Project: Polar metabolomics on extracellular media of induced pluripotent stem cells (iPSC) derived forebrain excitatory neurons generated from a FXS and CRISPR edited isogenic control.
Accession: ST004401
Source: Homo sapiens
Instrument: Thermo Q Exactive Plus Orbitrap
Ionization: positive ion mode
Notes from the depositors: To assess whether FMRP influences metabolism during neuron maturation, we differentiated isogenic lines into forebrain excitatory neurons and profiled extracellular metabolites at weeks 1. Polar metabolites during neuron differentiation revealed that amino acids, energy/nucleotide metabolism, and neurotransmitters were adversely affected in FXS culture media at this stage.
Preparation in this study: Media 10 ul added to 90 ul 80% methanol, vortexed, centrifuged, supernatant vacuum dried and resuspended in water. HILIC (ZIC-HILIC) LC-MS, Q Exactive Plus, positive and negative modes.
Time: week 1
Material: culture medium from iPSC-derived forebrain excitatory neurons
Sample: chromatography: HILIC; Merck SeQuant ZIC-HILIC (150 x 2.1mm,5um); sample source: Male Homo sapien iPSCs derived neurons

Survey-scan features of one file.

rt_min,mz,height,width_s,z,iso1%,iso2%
3.09,176.082,3.7e4,12,-,-,-
3.11,182.085,4.1e5,13,-,-,-
3.11,220.040,3.5e5,6,-,-,-
3.11,843.159,2.8e5,53,-,-,-
3.11,182.048,1.5e5,20,-,-,-
3.11,204.066,1.2e5,45,-,-,-
3.11,142.098,7.6e4,37,-,-,-
3.11,144.138,5.3e4,12,-,-,-
3.11,208.133,4.7e4,12,-,-,-
3.11,118.069,4.6e4,14,-,-,-
3.11,302.125,3.5e4,16,-,-,-
3.14,171.185,1.7e5,32,-,-,-
3.14,106.053,7.8e4,102,-,-,-
3.14,143.154,3.4e4,10,-,-,-
3.16,178.109,2.1e5,22,-,-,-
3.16,232.083,6.3e4,81,-,-,-
3.18,181.108,1.6e5,50,-,-,-
3.21,79.022,1.6e5,14,-,-,-
3.21,178.086,6.0e4,24,-,-,-
3.23,123.066,9.9e4,62,-,-,-
3.23,123.043,5.9e4,13,-,-,-
3.23,489.157,5.1e4,14,-,-,-
3.23,144.113,4.7e4,19,-,-,-
3.26,124.052,3.5e5,11,-,-,-
3.26,72.081,3.3e5,13,-,-,-
3.26,196.119,2.8e5,24,-,-,-
3.26,176.118,2.7e5,22,-,-,-
3.26,108.056,8.6e4,110,-,-,-
3.26,283.122,8.6e4,61,-,-,-
3.26,235.119,8.1e4,23,-,-,-
3.26,776.138,6.6e4,14,-,-,-
3.26,219.124,4.7e4,7,-,-,-
3.26,194.081,3.8e4,10,-,-,-
3.28,190.107,3.5e5,69,-,-,-
3.28,119.061,1.7e5,14,-,-,-
3.28,150.077,1.7e5,16,-,-,-
3.28,96.045,1.7e5,46,-,-,-
3.28,174.112,9.9e4,32,-,-,-
3.28,202.072,8.9e4,88,-,-,-
3.28,118.090,7.8e4,33,-,-,-
